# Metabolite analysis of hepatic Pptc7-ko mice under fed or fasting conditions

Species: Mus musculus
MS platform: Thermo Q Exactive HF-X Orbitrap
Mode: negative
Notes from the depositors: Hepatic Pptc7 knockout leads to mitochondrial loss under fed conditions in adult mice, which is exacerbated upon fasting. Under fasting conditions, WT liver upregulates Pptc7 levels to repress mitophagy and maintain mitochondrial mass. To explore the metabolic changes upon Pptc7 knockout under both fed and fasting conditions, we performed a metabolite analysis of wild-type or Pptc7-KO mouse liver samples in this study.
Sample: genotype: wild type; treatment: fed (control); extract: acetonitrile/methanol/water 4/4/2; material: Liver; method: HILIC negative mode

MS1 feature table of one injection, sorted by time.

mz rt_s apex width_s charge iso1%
332.110 665 1.8e6 4 - -
280.011 665 1.6e6 3 - -
271.925 665 1.0e6 4 1 18
152.001 665 9.3e5 4 - -
536.069 665 9.1e5 4 - -
339.075 665 9.0e5 5 - -
401.050 665 8.1e5 2 - -
159.929 665 8.0e5 4 - -
154.876 665 7.9e5 5 - -
408.869 665 7.6e5 4 - -
426.880 665 6.2e5 5 1 23
601.129 665 6.0e5 4 - -
312.881 665 5.5e5 3 - -
155.124 665 5.3e5 4 - -
129.018 665 3.4e6 3 - -
317.099 665 1.7e6 4 1 19
269.034 665 1.5e6 3 - -
85.028 665 1.4e6 3 - -
283.049 665 1.2e6 3 - -
112.858 665 6.7e5 2 - -
351.105 665 6.0e5 3 - -
341.091 665 5.6e5 3 - -
76.969 665 5.0e5 15 - -
271.057 666 3.5e6 4 1 9
303.083 666 1.6e6 4 - -
214.048 666 1.1e6 4 - -
113.936 666 8.7e5 3 - -
298.070 666 5.9e5 4 - -
219.050 666 5.4e5 4 - -
259.987 666 4.9e5 4 - -
142.050 667 4.2e6 4 1 6
116.071 667 4.1e6 5 1 5
174.088 667 4.1e6 4 - -
157.013 667 3.6e6 4 1 8
131.082 667 3.2e6 4 - -
182.043 667 2.8e6 4 1 8
334.026 667 1.3e6 4 - -
132.986 667 1.0e6 6 - -
131.034 667 1.0e6 5 - -
412.004 667 7.8e5 4 - -
363.098 667 5.4e5 5 - -
98.060 667 5.1e5 4 - -
313.931 667 2.5e6 2 - -
159.065 667 1.6e6 5 - -
146.965 667 1.5e6 5 - -
236.953 667 9.9e5 3 1 18
237.950 667 7.4e5 5 - -
208.934 668 3.6e6 5 - -
302.161 668 1.9e6 5 1 16
210.931 668 1.4e6 4 - -
274.104 668 7.6e5 4 - -
256.919 668 5.1e5 6 - -
203.067 668 4.5e6 4 1 6
185.056 668 1.4e6 4 - -
588.075 669 4.0e6 4 1 26
345.010 669 2.4e6 3 1 12
113.936 669 2.1e6 2 - -
556.960 669 2.1e6 3 1 16
574.971 669 1.7e6 3 1 37
405.031 669 1.3e6 3 - -
79.956 669 1.3e6 2 - -
91.029 669 1.1e6 8 - -
275.023 669 8.2e5 3 - -
652.948 669 6.6e5 3 - -
557.080 669 6.4e5 5 - -
171.040 669 5.3e5 6 - -
139.039 669 5.0e5 5 - -
707.031 670 1.9e6 3 1 26
322.652 670 1.7e6 3 - -
323.399 670 1.1e6 3 - -
243.027 670 8.6e5 3 - -
457.050 670 8.5e5 3 - -
669.046 670 7.5e5 3 - -
504.980 670 7.1e5 4 - -
427.001 670 6.0e5 4 - -
323.412 670 5.5e5 3 - -
630.112 670 5.1e5 3 - -
280.023 670 5.0e5 3 - -
239.023 670 2.8e6 3 1 9
285.028 670 8.5e5 4 - -
130.956 670 6.5e5 7 - -
560.140 671 2.2e6 5 1 23
500.931 671 1.8e6 3 1 22
440.905 671 1.1e6 5 1 23
420.995 671 1.1e6 4 - -
457.003 671 8.3e5 2 - -
262.057 671 5.5e5 4 - -
90.027 671 4.9e5 43 - -
554.954 671 3.6e6 3 1 19
284.950 671 3.6e6 5 - -
370.913 671 1.2e6 4 - -
476.977 671 7.6e5 3 - -
492.067 671 7.0e5 4 - -
304.114 671 6.7e5 4 - -
142.998 671 5.4e5 5 - -
588.970 671 4.8e5 2 - -
267.939 672 3.7e6 5 1 18
116.071 672 3.2e6 2 - -
268.936 672 3.0e6 5 - -
283.944 672 2.3e6 3 - -
190.951 672 2.2e6 3 - -
140.960 672 2.0e6 3 - -
196.894 672 1.9e6 4 - -
211.910 672 1.5e6 4 - -
156.936 672 1.4e6 4 - -
213.016 672 7.7e5 11 - -
292.936 672 7.7e5 4 - -
131.045 672 6.9e5 4 - -
200.993 672 6.7e5 3 - -
178.884 672 6.6e5 4 - -
208.916 672 6.1e5 5 - -
85.028 672 5.9e5 8 - -
290.885 672 5.9e5 4 - -
386.033 672 4.0e6 4 1 13
376.926 672 3.5e6 3 - -
360.922 672 3.5e6 3 1 7
289.888 672 2.1e6 3 - -
300.955 672 2.1e6 3 - -
313.060 672 2.0e6 4 - -
284.941 672 1.9e6 3 - -
170.951 672 1.5e6 4 - -
286.963 672 1.5e6 4 - -
436.893 672 1.3e6 3 - -
330.970 672 1.3e6 4 - -
248.929 672 1.1e6 4 - -
114.935 672 1.0e6 16 - -
366.865 672 9.8e5 4 1 29
337.060 672 9.6e5 3 - -
268.952 672 8.8e5 3 - -
192.988 672 8.7e5 4 - -
378.932 672 8.6e5 3 - -
173.980 672 8.3e5 3 - -
346.914 672 7.3e5 5 - -
438.899 672 6.9e5 2 - -
290.994 672 6.7e5 5 - -
622.991 672 6.1e5 4 - -
286.893 672 5.7e5 3 - -
296.044 672 5.7e5 4 - -
279.566 672 5.6e5 4 - -
355.088 672 5.3e5 7 - -
382.870 672 5.2e5 3 - -
404.884 672 5.1e5 5 - -
454.904 672 4.9e5 2 - -
113.023 673 4.3e6 4 1 6
657.004 673 2.8e6 3 1 20
290.088 673 1.4e6 4 - -
242.936 673 1.1e6 4 - -
541.094 673 1.0e6 3 2 50
308.855 673 7.4e5 4 - -
188.056 673 6.7e5 4 - -
99.008 673 6.4e5 6 - -
225.007 673 4.6e6 3 1 8
310.855 673 1.3e6 3 - -
340.996 673 1.2e6 3 - -
252.915 673 1.0e6 4 - -
314.858 673 8.7e5 3 - -
311.856 673 8.1e5 3 - -
352.881 673 6.3e5 4 - -
240.871 673 5.7e5 5 - -
236.988 674 3.9e6 9 - -
135.029 674 2.3e6 11 - -
312.855 674 2.1e6 4 - -
246.062 674 1.8e6 3 - -
356.881 674 1.5e6 6 - -
309.856 674 1.4e6 4 - -
306.857 674 1.3e6 4 - -
386.983 674 1.2e6 5 2 27
353.882 674 1.1e6 6 - -
354.881 674 1.1e6 6 - -
235.991 674 1.0e6 8 - -
241.002 674 9.8e5 6 - -
350.883 674 8.6e5 6 - -
358.884 674 6.3e5 6 - -
227.032 674 6.2e5 3 - -
355.882 674 6.1e5 6 - -
228.051 674 4.9e5 4 - -
187.108 674 4.3e6 4 1 7
195.050 674 3.8e6 10 1 9
448.004 674 3.5e6 5 1 13
370.868 674 1.8e6 3 - -
581.977 674 1.6e6 4 - -
314.965 674 8.0e5 4 - -
217.071 674 7.3e5 4 - -
74.024 675 4.4e6 22 - -
101.023 675 3.6e6 27 - -
235.953 675 1.9e6 3 - -
208.934 675 1.7e6 3 - -
210.931 675 6.7e5 3 - -
485.989 675 6.7e5 4 - -
203.055 675 5.5e5 4 - -
294.065 675 4.8e5 4 - -
173.092 675 4.8e5 4 - -
165.040 675 2.7e6 10 - -
205.035 675 2.1e6 5 - -
87.008 675 1.7e6 17 - -
192.911 675 1.2e6 10 - -
236.023 675 8.5e5 4 - -
137.986 675 5.3e5 21 - -
235.046 675 5.2e5 6 - -
587.127 675 4.8e5 3 - -
146.081 676 2.6e6 4 - -
209.030 676 2.4e6 11 - -
325.519 676 2.2e6 4 2 28
407.006 676 1.7e6 4 1 12
282.999 676 1.5e6 3 - -
502.995 676 1.3e6 3 - -
219.051 676 1.1e6 4 - -
369.021 676 1.1e6 3 - -
446.965 676 8.0e5 3 - -
170.056 676 4.8e5 5 - -
342.966 677 2.5e6 3 - -
610.113 677 1.5e6 4 1 35
495.042 677 1.1e6 5 - -
384.922 677 9.9e5 4 - -
248.729 677 9.0e5 5 - -
620.976 677 6.9e5 3 1 51
313.004 677 5.8e5 9 - -
324.955 677 5.8e5 4 - -
652.046 677 5.4e5 4 - -
356.099 677 5.1e5 4 - -
390.991 677 5.0e5 4 - -
367.064 677 4.8e5 5 - -
271.931 677 2.0e6 5 1 12
332.112 677 1.2e6 3 - -
542.999 677 6.8e5 3 - -
260.088 677 6.1e5 6 - -
541.035 677 5.6e5 4 - -
305.028 678 3.7e6 4 1 10
420.997 678 2.1e6 4 - -
290.940 678 1.5e6 5 - -
522.920 678 1.2e6 4 1 19
166.017 678 1.2e6 6 - -
152.001 678 9.7e5 6 - -
504.125 678 7.6e5 2 - -
580.935 678 5.8e5 2 - -
342.609 678 5.5e5 4 - -
253.009 678 4.5e6 4 - -
365.002 678 3.6e6 3 - -
462.954 678 3.6e6 4 1 16
538.979 678 3.0e6 3 1 14
480.964 678 2.9e6 4 1 13
268.974 678 2.1e6 4 - -
540.931 678 1.8e6 3 - -
504.910 678 1.5e6 3 - -
250.972 678 1.2e6 4 - -
515.034 678 8.9e5 3 - -
486.899 678 7.6e5 3 - -
234.001 678 6.9e5 5 - -
598.946 678 6.6e5 3 - -
308.950 678 6.3e5 5 - -
272.930 678 4.8e5 5 - -
213.961 679 1.7e6 5 - -
274.980 679 1.5e6 5 - -
152.995 679 1.4e6 6 - -
408.922 679 1.0e6 4 - -
363.033 679 8.2e5 5 - -
171.555 679 6.0e5 3 - -
442.979 679 5.8e5 4 - -
170.458 679 5.6e5 3 - -
249.234 679 5.0e5 5 - -
327.960 679 3.1e6 6 - -
401.025 679 2.2e6 3 - -
328.957 679 2.1e6 6 - -
261.001 679 1.8e6 6 - -
334.947 679 1.7e6 5 - -
386.928 679 1.5e6 7 1 14
460.992 679 1.3e6 2 - -
472.062 679 1.1e6 3 - -
341.004 679 1.1e6 4 - -
478.090 679 1.1e6 5 - -
744.084 679 9.2e5 4 - -
272.089 679 8.0e5 6 - -
482.916 679 7.6e5 6 - -
352.957 679 7.6e5 5 - -
400.971 679 7.6e5 3 - -
430.934 679 7.2e5 6 - -
354.043 679 6.8e5 5 - -
424.970 679 6.7e5 3 - -
532.029 679 5.3e5 2 - -
422.949 680 4.0e6 6 1 16
404.938 680 3.5e6 7 1 18
190.035 680 3.0e6 7 - -
246.968 680 2.7e6 4 - -
378.026 680 2.6e6 3 1 14
236.987 680 2.3e6 3 - -
410.008 680 2.1e6 3 - -
500.926 680 1.6e6 3 1 21
408.044 680 9.0e5 3 - -
294.993 680 7.4e5 6 - -
235.991 680 7.2e5 3 - -
301.052 680 6.9e5 4 - -
111.008 680 2.8e6 4 - -
168.990 680 2.4e6 7 - -
273.038 680 1.5e6 4 - -
464.098 680 1.4e6 3 - -
102.055 680 1.4e6 8 - -
133.111 680 9.8e5 4 - -
501.131 680 9.3e5 3 - -
288.978 680 5.4e5 3 - -
354.061 680 5.0e5 3 - -
314.965 680 5.0e5 2 - -
116.928 681 3.8e6 17 - -
270.968 681 2.9e6 4 - -
384.966 681 2.6e6 3 1 11
444.067 681 1.3e6 3 - -
211.001 681 1.2e6 3 - -
140.011 681 1.0e6 4 - -
395.999 681 9.8e5 3 - -
324.945 681 8.3e5 3 - -
480.972 681 6.0e5 2 - -
117.928 681 5.8e5 13 - -
215.045 681 5.2e5 3 - -
217.083 681 4.8e5 2 - -
388.014 682 4.0e6 3 1 11
402.995 682 2.3e6 3 1 7
296.051 682 1.6e6 4 - -
429.104 682 1.1e6 3 - -
134.894 682 1.1e6 12 - -
213.845 682 1.0e6 4 - -
214.248 682 5.4e5 4 - -
465.991 682 3.3e6 3 1 20
543.968 682 8.3e5 3 1 29
451.086 682 5.6e5 3 - -
76.969 683 5.5e5 6 - -
95.979 683 6.6e5 19 - -
155.124 683 6.3e5 6 - -
304.061 684 4.0e6 4 1 12
326.074 684 1.6e6 4 2 25
653.155 684 1.2e6 4 1 31
307.115 684 7.3e5 5 - -
236.953 684 2.1e6 13 - -
395.088 684 1.2e6 5 1 11
295.920 684 7.7e5 12 - -
174.961 684 6.4e5 15 - -
254.015 684 6.2e5 14 - -
373.897 684 6.0e5 4 - -
321.130 684 5.6e5 5 - -
338.066 685 6.8e5 4 - -
662.157 685 7.1e5 4 1 24
156.998 686 3.1e6 67 - -
288.145 686 2.6e6 5 1 15
145.050 686 2.3e6 5 1 6
220.064 686 6.2e5 5 - -
414.875 687 4.9e5 14 - -
91.029 687 1.1e6 18 - -
114.935 687 9.8e5 20 - -
76.969 687 6.3e5 13 - -
231.027 687 5.1e5 7 - -
217.003 688 4.5e6 18 1 7
156.000 688 4.1e6 72 - -
210.931 688 3.7e6 14 - -
233.924 688 3.3e6 15 1 12
430.835 688 2.0e6 12 - -
201.025 688 1.9e6 13 1 12
527.971 688 1.5e6 5 1 13
247.057 688 1.5e6 5 1 12
293.891 688 1.5e6 13 - -
252.490 688 1.3e6 5 - -
294.888 688 9.9e5 13 - -
209.934 688 9.3e5 15 - -
474.842 688 7.2e5 13 1 32
412.824 688 6.8e5 11 - -
184.985 688 6.7e5 4 - -
334.896 688 6.7e5 12 - -
256.919 688 6.5e5 28 - -
426.162 688 5.9e5 5 - -
293.486 688 5.3e5 5 2 27
448.846 688 5.2e5 11 - -
273.883 688 5.2e5 18 - -
280.103 688 5.0e5 5 - -
275.088 688 5.0e5 4 - -
352.857 688 5.0e5 12 1 30
292.946 688 3.5e6 15 - -
336.898 688 2.5e6 17 - -
288.909 688 1.4e6 11 - -
312.899 688 1.4e6 12 1 15
508.813 688 9.6e5 11 - -
396.865 688 7.3e5 14 - -
287.911 688 5.0e5 11 - -
550.769 688 4.9e5 11 - -
237.950 689 1.4e6 14 - -
335.902 689 6.8e5 17 - -
286.912 689 3.0e6 12 - -
311.901 689 1.9e6 13 - -
315.927 689 1.6e6 12 - -
467.035 689 8.2e5 3 - -
431.835 689 6.3e5 11 - -
337.000 690 2.6e6 5 1 9
414.977 690 1.2e6 4 1 16
252.485 691 1.8e6 3 - -
123.901 691 7.8e5 24 - -
391.908 692 4.3e6 11 1 21
234.921 692 2.3e6 15 - -
469.885 692 9.6e5 10 - -
293.945 692 5.4e5 15 - -
174.954 692 3.3e6 15 - -
314.930 692 2.5e6 12 - -
371.868 692 1.6e6 12 - -
372.865 692 1.1e6 11 - -
307.115 692 9.8e5 5 1 15
